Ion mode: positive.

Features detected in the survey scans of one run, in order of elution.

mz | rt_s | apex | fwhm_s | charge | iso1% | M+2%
200.992 | 495 | 7.1e0 | 4 | - | - | -
241.890 | 497 | 2.6e1 | 5 | - | - | -
112.012 | 497 | 6.5e1 | 3 | - | - | -
228.202 | 497 | 5.0e1 | 6 | - | - | -
139.989 | 498 | 2.7e1 | 4 | - | - | -
141.959 | 498 | 6.0e1 | 4 | - | - | -
193.154 | 499 | 1.3e1 | 6 | - | - | -
100.013 | 499 | 1.2e1 | 4 | - | - | -
100.509 | 499 | 3.1e1 | 10 | - | - | -
117.954 | 499 | 1.8e1 | 6 | - | - | -
282.914 | 500 | 5.1e0 | 3 | - | - | -
110.021 | 501 | 3.8e1 | 10 | - | - | -
199.129 | 501 | 5.1e0 | 5 | - | - | -
113.966 | 502 | 9.6e1 | 149 | - | - | -
149.132 | 502 | 6.1e0 | 6 | - | - | -
154.995 | 503 | 3.1e1 | 7 | - | - | -
160.977 | 503 | 6.1e0 | 6 | - | - | -
114.069 | 503 | 1.1e1 | 5 | - | - | -
158.153 | 504 | 1.3e1 | 4 | - | - | -
143.962 | 505 | 2.0e1 | 6 | - | - | -
137.959 | 505 | 4.1e0 | 4 | - | - | -
110.017 | 506 | 3.9e1 | 7 | - | - | -
172.967 | 506 | 1.3e1 | 2 | - | - | -
101.510 | 506 | 9.8e0 | 4 | - | - | -
117.938 | 506 | 8.1e0 | 6 | - | - | -
141.963 | 507 | 7.6e1 | 7 | - | - | -
130.970 | 507 | 8.3e1 | 28 | - | - | -
303.870 | 509 | 1.5e1 | 5 | - | - | -
111.981 | 509 | 3.0e1 | 8 | - | - | -
223.991 | 509 | 5.1e0 | 3 | - | - | -
114.075 | 510 | 1.5e1 | 5 | - | - | -
102.028 | 510 | 7.1e0 | 5 | - | - | -
139.022 | 511 | 9.1e0 | 5 | - | - | -
115.968 | 512 | 2.9e1 | 12 | - | - | -
241.892 | 513 | 2.5e1 | 6 | - | - | -
711.385 | 513 | 3.0e0 | 3 | - | - | -
183.989 | 515 | 4.1e0 | 5 | - | - | -
110.520 | 515 | 1.1e1 | 8 | - | - | -
387.180 | 516 | 2.8e1 | 4 | - | - | -
143.961 | 517 | 2.3e1 | 4 | - | - | -
112.962 | 517 | 1.8e1 | 5 | - | - | -
111.981 | 518 | 3.2e1 | 5 | - | - | -
110.019 | 519 | 4.3e1 | 11 | - | - | -
114.017 | 519 | 4.1e0 | 4 | - | - | -
141.961 | 520 | 6.9e1 | 5 | - | - | -
101.077 | 520 | 4.1e0 | 6 | - | - | -
265.109 | 521 | 5.7e1 | 4 | - | - | -
114.978 | 522 | 1.4e1 | 5 | - | - | -
100.014 | 522 | 6.1e0 | 6 | - | - | -
126.961 | 523 | 9.1e0 | 6 | - | - | -
241.884 | 524 | 2.7e1 | 5 | - | - | -
153.009 | 525 | 7.1e0 | 4 | - | - | -
139.992 | 525 | 3.1e1 | 10 | - | - | -
275.899 | 525 | 1.1e1 | 5 | - | - | -
101.513 | 525 | 4.1e0 | 5 | - | - | -
112.517 | 526 | 1.1e1 | 7 | - | - | -
115.962 | 526 | 2.2e1 | 4 | - | - | -
139.034 | 527 | 8.4e0 | 7 | - | - | -
176.970 | 527 | 6.2e0 | 5 | - | - | -
137.986 | 528 | 9.1e0 | 5 | - | - | -
288.288 | 529 | 1.0e1 | 5 | - | - | -
128.952 | 529 | 8.9e1 | 5 | - | - | -
110.017 | 529 | 4.9e1 | 4 | - | - | -
112.959 | 530 | 2.1e1 | 5 | - | - | -
158.002 | 530 | 8.1e0 | 7 | - | - | -
128.955 | 531 | 9.0e1 | 38 | - | - | -
130.967 | 531 | 7.7e1 | 3 | - | - | -
159.970 | 531 | 2.2e1 | 4 | - | - | -
141.963 | 532 | 8.6e1 | 12 | - | - | -
235.169 | 532 | 8.1e0 | 4 | - | - | -
245.859 | 532 | 6.1e0 | 3 | - | - | -
275.204 | 533 | 5.2e1 | 2 | - | - | -
139.989 | 533 | 3.3e1 | 8 | - | - | -
112.521 | 533 | 1.2e1 | 7 | - | - | -
100.014 | 533 | 7.1e0 | 7 | - | - | -
235.178 | 534 | 9.1e0 | 5 | - | - | -
102.099 | 534 | 6.1e0 | 3 | - | - | -
101.070 | 535 | 1.2e1 | 4 | - | - | -
111.986 | 536 | 3.5e1 | 8 | - | - | -
149.959 | 536 | 1.2e1 | 4 | - | - | -
213.882 | 536 | 9.1e0 | 4 | - | - | -
111.520 | 537 | 1.9e1 | 7 | - | - | -
187.985 | 537 | 3.0e0 | 5 | - | - | -
147.963 | 537 | 1.4e1 | 6 | - | - | -
284.908 | 537 | 5.1e0 | 4 | - | - | -
128.955 | 539 | 8.1e1 | 8 | - | - | -
124.955 | 539 | 4.1e0 | 6 | - | - | -
110.022 | 539 | 3.5e1 | 5 | - | - | -
145.934 | 539 | 1.3e1 | 5 | - | - | -
130.969 | 540 | 9.8e1 | 30 | - | - | -
187.948 | 540 | 6.1e0 | 4 | - | - | -
186.961 | 540 | 6.6e1 | 7 | - | - | -
111.523 | 540 | 2.1e1 | 6 | - | - | -
149.022 | 540 | 5.1e0 | 5 | - | - | -
110.016 | 542 | 4.6e1 | 7 | - | - | -
242.883 | 543 | 6.1e0 | 4 | - | - | -
111.983 | 543 | 3.2e1 | 7 | - | - | -
100.507 | 543 | 2.4e1 | 9 | - | - | -
243.891 | 544 | 8.1e0 | 4 | - | - | -
113.018 | 545 | 1.6e1 | 6 | - | - | -
369.173 | 545 | 4.9e1 | 3 | - | - | -
100.016 | 545 | 1.0e1 | 2 | - | - | -
101.067 | 546 | 1.5e1 | 5 | - | - | -
631.061 | 546 | 5.8e0 | 5 | - | - | -
149.946 | 546 | 5.5e0 | 2 | - | - | -
543.019 | 546 | 5.1e0 | 5 | - | - | -
245.065 | 546 | 3.0e0 | 5 | - | - | -
486.099 | 546 | 9.6e1 | 6 | - | - | -
440.095 | 546 | 2.1e1 | 5 | - | - | -
129.056 | 546 | 1.1e1 | 4 | - | - | -
193.101 | 546 | 8.1e0 | 3 | - | - | -
466.226 | 547 | 1.1e2 | 5 | - | - | -
139.987 | 547 | 3.9e1 | 5 | - | - | -
112.963 | 547 | 1.7e1 | 6 | - | - | -
165.994 | 547 | 1.1e1 | 4 | - | - | -
128.951 | 548 | 5.8e1 | 4 | - | - | -
131.963 | 548 | 5.1e0 | 5 | - | - | -
186.956 | 548 | 4.8e1 | 4 | - | - | -
167.987 | 548 | 7.3e0 | 4 | - | - | -
141.965 | 549 | 9.0e1 | 6 | - | - | -
159.980 | 549 | 1.6e1 | 5 | - | - | -
114.971 | 549 | 1.5e1 | 2 | - | - | -
411.146 | 549 | 1.2e1 | 3 | - | - | -
427.118 | 549 | 6.1e0 | 5 | - | - | -
199.986 | 551 | 7.1e0 | 6 | - | - | -
112.016 | 551 | 8.1e1 | 39 | - | - | -
111.521 | 551 | 2.6e1 | 16 | - | - | -
419.226 | 552 | 8.3e1 | 5 | - | - | -
186.960 | 552 | 7.1e1 | 6 | - | - | -
101.511 | 552 | 6.1e0 | 6 | - | - | -
113.022 | 552 | 1.6e1 | 5 | - | - | -
102.087 | 552 | 5.1e0 | 8 | - | - | -
277.178 | 553 | 8.1e0 | 5 | - | - | -
144.988 | 553 | 8.1e0 | 7 | - | - | -
112.018 | 554 | 6.5e1 | 4 | - | - | -
157.042 | 555 | 4.1e0 | 5 | - | - | -
145.932 | 556 | 1.5e1 | 6 | - | - | -
186.965 | 557 | 7.2e1 | 11 | - | - | -
140.967 | 557 | 9.1e0 | 3 | - | - | -
139.989 | 557 | 3.8e1 | 5 | - | - | -
139.987 | 558 | 3.6e1 | 5 | - | - | -
432.223 | 558 | 1.4e1 | 4 | - | - | -
153.019 | 559 | 6.1e0 | 5 | - | - | -
165.976 | 560 | 9.1e0 | 4 | - | - | -
110.019 | 560 | 4.9e1 | 28 | - | - | -
114.069 | 560 | 8.4e0 | 5 | - | - | -
136.462 | 561 | 3.0e0 | 4 | - | - | -
141.966 | 561 | 9.2e1 | 7 | - | - | -
124.976 | 561 | 5.7e0 | 5 | - | - | -
139.995 | 562 | 3.1e1 | 4 | - | - | -
172.983 | 562 | 1.3e1 | 4 | - | - | -
130.005 | 563 | 5.1e0 | 6 | - | - | -
169.980 | 563 | 3.2e1 | 7 | - | - | -
172.005 | 563 | 1.9e1 | 5 | - | - | -
112.955 | 563 | 1.6e1 | 8 | - | - | -
143.961 | 564 | 2.3e1 | 9 | - | - | -
159.971 | 564 | 1.9e1 | 5 | - | - | -
112.016 | 566 | 8.2e1 | 21 | - | - | -
113.019 | 566 | 1.6e1 | 5 | - | - | -
101.504 | 566 | 4.1e0 | 3 | - | - | -
303.881 | 567 | 1.1e1 | 4 | - | - | -
199.997 | 567 | 1.0e1 | 3 | - | - | -
272.862 | 567 | 4.1e0 | 5 | - | - | -
128.954 | 568 | 7.8e1 | 13 | - | - | -
186.964 | 568 | 7.2e1 | 11 | - | - | -
114.972 | 568 | 1.6e1 | 7 | - | - | -
363.798 | 569 | 5.1e0 | 3 | - | - | -
112.518 | 569 | 1.3e1 | 5 | - | - | -
199.994 | 571 | 7.1e0 | 3 | - | - | -
114.969 | 571 | 1.4e1 | 6 | - | - | -
114.960 | 572 | 8.1e0 | 4 | - | - | -
172.005 | 573 | 1.8e1 | 7 | - | - | -
112.961 | 574 | 1.6e1 | 6 | - | - | -
137.993 | 574 | 7.1e0 | 3 | - | - | -
156.961 | 574 | 6.6e0 | 3 | - | - | -
143.960 | 575 | 2.0e1 | 3 | - | - | -
153.016 | 575 | 4.1e0 | 4 | - | - | -
156.982 | 575 | 2.1e1 | 7 | - | - | -
114.972 | 576 | 1.2e1 | 3 | - | - | -
117.969 | 576 | 1.0e1 | 4 | - | - | -
159.968 | 577 | 2.5e1 | 7 | - | - | -
101.074 | 577 | 1.1e1 | 5 | - | - | -
141.961 | 577 | 9.0e1 | 7 | - | - | -
113.008 | 578 | 1.1e1 | 3 | - | - | -
128.957 | 579 | 7.1e1 | 5 | - | - | -
100.509 | 579 | 3.3e1 | 47 | - | - | -
333.231 | 579 | 1.3e1 | 3 | - | - | -
112.519 | 580 | 1.4e1 | 4 | - | - | -
102.035 | 580 | 6.1e0 | 3 | - | - | -
111.983 | 581 | 2.3e1 | 3 | - | - | -
114.976 | 581 | 1.1e1 | 10 | - | - | -
141.966 | 581 | 8.7e1 | 4 | - | - | -
113.016 | 582 | 1.7e1 | 28 | - | - | -
114.067 | 582 | 5.1e0 | 4 | - | - | -
169.980 | 583 | 2.7e1 | 9 | - | - | -
143.966 | 583 | 2.4e1 | 4 | - | - | -
111.980 | 583 | 2.6e1 | 11 | - | - | -
144.995 | 583 | 5.9e0 | 9 | - | - | -
182.976 | 584 | 2.2e1 | 3 | - | - | -
145.960 | 584 | 1.6e1 | 6 | - | - | -
186.960 | 586 | 6.5e1 | 8 | - | - | -
110.016 | 587 | 4.5e1 | 7 | - | - | -
223.983 | 587 | 7.1e0 | 5 | - | - | -
141.965 | 590 | 8.9e1 | 6 | - | - | -
131.966 | 590 | 5.1e0 | 5 | - | - | -
183.087 | 591 | 5.4e1 | 4 | - | - | -
102.091 | 591 | 6.1e0 | 4 | - | - | -
130.969 | 592 | 7.5e1 | 39 | - | - | -
101.500 | 592 | 7.1e0 | 10 | - | - | -
275.905 | 592 | 6.1e0 | 7 | - | - | -
159.961 | 593 | 1.9e1 | 6 | - | - | -
115.961 | 594 | 2.5e1 | 4 | - | - | -
157.004 | 594 | 1.3e1 | 4 | - | - | -
358.830 | 594 | 3.0e0 | 4 | - | - | -
127.974 | 595 | 7.1e0 | 6 | - | - | -
143.963 | 596 | 2.8e1 | 5 | - | - | -
125.962 | 596 | 4.1e0 | 6 | - | - | -
154.995 | 597 | 3.0e1 | 10 | - | - | -
100.008 | 597 | 1.1e1 | 4 | - | - | -
113.966 | 597 | 9.3e1 | 76 | - | - | -
100.509 | 597 | 3.8e1 | 8 | - | - | -
114.970 | 597 | 1.7e1 | 9 | - | - | -
318.301 | 598 | 4.6e1 | 4 | - | - | -
156.978 | 598 | 2.2e1 | 6 | - | - | -
147.985 | 598 | 4.1e0 | 4 | - | - | -
437.201 | 600 | 4.3e1 | 4 | - | - | -
318.305 | 600 | 4.1e1 | 5 | - | - | -
114.079 | 601 | 1.3e1 | 4 | - | - | -
141.964 | 601 | 1.0e2 | 6 | - | - | -
350.251 | 601 | 8.1e0 | 5 | - | - | -
460.276 | 602 | 4.7e1 | 6 | - | - | -
149.946 | 602 | 8.1e0 | 3 | - | - | -
502.245 | 602 | 6.1e0 | 4 | - | - | -
446.260 | 602 | 1.0e2 | 6 | - | - | -
159.965 | 602 | 9.8e0 | 3 | - | - | -
494.256 | 602 | 9.1e0 | 4 | - | - | -
101.068 | 603 | 9.1e0 | 3 | - | - | -
148.977 | 603 | 8.1e0 | 4 | - | - | -
417.222 | 603 | 7.1e0 | 5 | - | - | -
130.009 | 603 | 4.1e0 | 3 | - | - | -
112.016 | 603 | 9.9e1 | 33 | - | - | -
169.988 | 604 | 1.9e1 | 8 | - | - | -
165.982 | 604 | 1.2e1 | 5 | - | - | -
115.968 | 604 | 3.1e1 | 11 | - | - | -
200.001 | 604 | 9.1e0 | 5 | - | - | -
100.958 | 604 | 7.1e0 | 9 | - | - | -
139.986 | 605 | 5.2e1 | 4 | - | - | -
111.523 | 606 | 3.4e1 | 17 | - | - | -
100.509 | 606 | 3.8e1 | 7 | - | - | -
259.896 | 606 | 8.7e0 | 5 | - | - | -
318.295 | 607 | 2.8e1 | 3 | - | - | -
100.012 | 607 | 1.4e1 | 4 | - | - | -
145.930 | 607 | 1.0e1 | 4 | - | - | -
111.979 | 607 | 2.3e1 | 5 | - | - | -
337.238 | 608 | 3.9e1 | 4 | - | - | -
140.996 | 608 | 2.4e1 | 6 | - | - | -
141.964 | 608 | 8.7e1 | 19 | - | - | -
135.113 | 608 | 9.1e0 | 5 | - | - | -
101.078 | 609 | 8.1e0 | 6 | - | - | -
110.018 | 610 | 5.6e1 | 11 | - | - | -
182.990 | 610 | 2.4e1 | 5 | - | - | -
140.953 | 610 | 5.1e0 | 5 | - | - | -
130.972 | 610 | 5.7e1 | 5 | - | - | -
143.965 | 610 | 3.4e1 | 13 | - | - | -
101.504 | 610 | 3.3e0 | 2 | - | - | -
139.989 | 611 | 4.7e1 | 13 | - | - | -
338.245 | 612 | 1.2e1 | 5 | - | - | -
112.518 | 612 | 1.6e1 | 4 | - | - | -
186.967 | 613 | 6.0e1 | 4 | - | - | -
135.122 | 613 | 1.9e1 | 3 | - | - | -
112.966 | 613 | 1.9e1 | 7 | - | - | -
114.970 | 613 | 9.1e0 | 4 | - | - | -
282.915 | 613 | 7.1e0 | 4 | - | - | -
169.982 | 614 | 2.9e1 | 5 | - | - | -
109.101 | 614 | 8.5e0 | 7 | - | - | -
678.380 | 614 | 2.9e1 | 7 | - | - | -
279.222 | 614 | 2.1e1 | 4 | - | - | -
366.148 | 615 | 1.1e2 | 12 | - | - | -
516.330 | 615 | 1.9e1 | 4 | - | - | -
113.013 | 615 | 1.7e1 | 10 | - | - | -
286.128 | 615 | 1.4e1 | 6 | - | - | -
834.213 | 615 | 1.2e1 | 3 | - | - | -
704.853 | 615 | 7.6e1 | 4 | - | - | -
336.264 | 615 | 3.1e1 | 4 | - | - | -
297.234 | 615 | 1.6e1 | 5 | - | - | -
209.199 | 615 | 1.0e1 | 4 | - | - | -
367.652 | 616 | 6.4e1 | 7 | - | - | -
1376.736 | 616 | 2.2e1 | 5 | - | - | -
143.962 | 616 | 2.0e1 | 4 | - | - | -
772.239 | 616 | 8.1e0 | 4 | - | - | -
677.376 | 617 | 9.3e1 | 5 | - | - | -
115.970 | 617 | 2.9e1 | 5 | - | - | -
779.305 | 617 | 2.3e1 | 6 | - | - | -
184.991 | 617 | 3.4e1 | 5 | - | - | -
182.981 | 617 | 3.1e1 | 7 | - | - | -
1407.650 | 617 | 1.4e1 | 3 | - | - | -
114.076 | 617 | 8.1e0 | 3 | - | - | -
146.979 | 617 | 7.1e0 | 5 | - | - | -
429.189 | 618 | 1.6e1 | 2 | - | - | -
570.213 | 618 | 1.0e1 | 4 | - | - | -
100.015 | 618 | 9.7e0 | 4 | - | - | -
163.987 | 618 | 8.1e0 | 7 | - | - | -
110.017 | 618 | 3.8e1 | 4 | - | - | -
358.152 | 618 | 1.8e1 | 7 | - | - | -
117.956 | 618 | 1.6e1 | 5 | - | - | -
735.312 | 620 | 1.5e1 | 5 | - | - | -
368.150 | 621 | 7.4e1 | 4 | - | - | -
571.240 | 621 | 3.7e1 | 4 | - | - | -
112.962 | 621 | 1.4e1 | 5 | - | - | -
477.278 | 621 | 8.7e1 | 8 | - | - | -
1032.533 | 622 | 1.7e1 | 4 | - | - | -
112.519 | 622 | 1.7e1 | 6 | - | - | -
128.954 | 622 | 7.2e1 | 43 | - | - | -
100.511 | 622 | 3.0e1 | 5 | - | - | -
172.010 | 622 | 1.0e1 | 4 | - | - | -
101.505 | 622 | 8.1e0 | 8 | - | - | -
335.256 | 623 | 8.6e1 | 4 | - | - | -
114.970 | 623 | 1.4e1 | 5 | - | - | -
112.019 | 623 | 7.4e1 | 4 | - | - | -
130.973 | 623 | 5.1e1 | 7 | - | - | -
111.980 | 623 | 2.1e1 | 4 | - | - | -
795.162 | 623 | 7.1e0 | 4 | - | - | -
412.205 | 624 | 1.4e1 | 4 | - | - | -
126.956 | 624 | 1.2e1 | 11 | - | - | -
140.999 | 624 | 1.7e1 | 5 | - | - | -
101.068 | 624 | 9.1e0 | 4 | - | - | -
731.305 | 625 | 9.3e1 | 4 | - | - | -
368.147 | 625 | 6.1e1 | 4 | - | - | -
492.264 | 625 | 4.1e1 | 3 | 1 | 22 | -
154.998 | 625 | 2.5e1 | 5 | - | - | -
706.830 | 625 | 1.2e1 | 3 | - | - | -
540.304 | 626 | 3.7e1 | 4 | - | - | -
213.152 | 626 | 4.8e1 | 6 | - | - | -
240.097 | 626 | 1.6e1 | 6 | - | - | -
100.505 | 627 | 3.3e1 | 8 | - | - | -
139.986 | 627 | 5.3e1 | 4 | - | - | -
1048.464 | 627 | 6.1e0 | 5 | - | - | -
171.991 | 628 | 1.0e1 | 4 | - | - | -
145.950 | 628 | 1.8e1 | 6 | - | - | -
125.971 | 629 | 8.1e0 | 4 | - | - | -
154.986 | 630 | 3.1e1 | 3 | - | - | -
115.966 | 630 | 2.9e1 | 3 | - | - | -
143.969 | 630 | 2.3e1 | 5 | - | - | -
176.972 | 630 | 9.1e0 | 4 | - | - | -
114.082 | 630 | 5.9e0 | 4 | - | - | -
335.261 | 630 | 7.3e1 | 4 | - | - | -
452.229 | 630 | 1.8e1 | 4 | - | - | -
142.983 | 630 | 1.2e1 | 4 | - | - | -
830.175 | 630 | 4.1e0 | 5 | - | - | -
110.020 | 631 | 4.5e1 | 6 | - | - | -
117.964 | 631 | 1.4e1 | 4 | - | - | -
229.138 | 631 | 1.0e1 | 6 | - | - | -
752.256 | 631 | 9.1e0 | 3 | - | - | -
813.179 | 632 | 7.1e0 | 5 | - | - | -
113.017 | 632 | 2.0e1 | 5 | - | - | -
139.992 | 633 | 5.5e1 | 9 | - | - | -
117.957 | 633 | 1.5e1 | 8 | - | - | -
112.963 | 633 | 1.7e1 | 3 | - | - | -
354.272 | 634 | 8.5e1 | 5 | - | - | -
258.912 | 634 | 1.4e1 | 4 | - | - | -
573.216 | 635 | 1.3e1 | 6 | - | - | -
114.075 | 635 | 1.1e1 | 6 | - | - | -
477.283 | 635 | 8.4e1 | 2 | - | - | -
163.991 | 635 | 9.1e0 | 4 | - | - | -
184.072 | 635 | 8.7e0 | 3 | - | - | -
111.516 | 636 | 2.4e1 | 3 | - | - | -
144.991 | 636 | 7.8e0 | 6 | - | - | -
115.974 | 636 | 3.0e1 | 6 | - | - | -
114.963 | 637 | 1.0e1 | 4 | - | - | -
492.260 | 637 | 2.1e1 | 6 | - | - | -
245.889 | 637 | 5.1e0 | 3 | - | - | -
111.982 | 638 | 3.4e1 | 6 | - | - | -
112.958 | 638 | 1.9e1 | 12 | - | - | -
143.965 | 639 | 3.3e1 | 4 | - | - | -
412.202 | 639 | 7.1e0 | 4 | - | - | -
733.259 | 639 | 2.0e1 | 3 | - | - | -
458.275 | 639 | 7.1e0 | 3 | - | - | -
111.523 | 640 | 3.2e1 | 13 | - | - | -
137.971 | 640 | 5.1e0 | 5 | - | - | -
354.269 | 640 | 5.6e1 | 8 | - | - | -
477.278 | 640 | 3.7e1 | 4 | - | - | -
141.004 | 640 | 1.8e1 | 8 | - | - | -
147.969 | 640 | 1.1e1 | 6 | - | - | -
186.962 | 641 | 5.3e1 | 5 | - | - | -
143.971 | 641 | 2.7e1 | 6 | - | - | -
113.016 | 641 | 2.2e1 | 8 | - | - | -
112.016 | 641 | 1.0e2 | 34 | - | - | -
293.211 | 642 | 2.2e1 | 5 | - | - | -
139.988 | 642 | 5.4e1 | 7 | - | - | -
477.284 | 642 | 4.7e1 | 4 | - | - | -
110.016 | 642 | 3.9e1 | 4 | - | - | -
415.244 | 642 | 8.9e0 | 5 | - | - | -
145.948 | 643 | 2.3e1 | 5 | - | - | -
182.985 | 643 | 2.2e1 | 4 | - | - | -
112.518 | 643 | 2.2e1 | 3 | - | - | -
183.994 | 643 | 4.1e0 | 3 | - | - | -
115.969 | 643 | 3.4e1 | 10 | - | - | -
100.011 | 643 | 1.3e1 | 4 | - | - | -
262.897 | 644 | 8.1e0 | 5 | - | - | -
595.286 | 644 | 4.5e1 | 11 | - | - | -
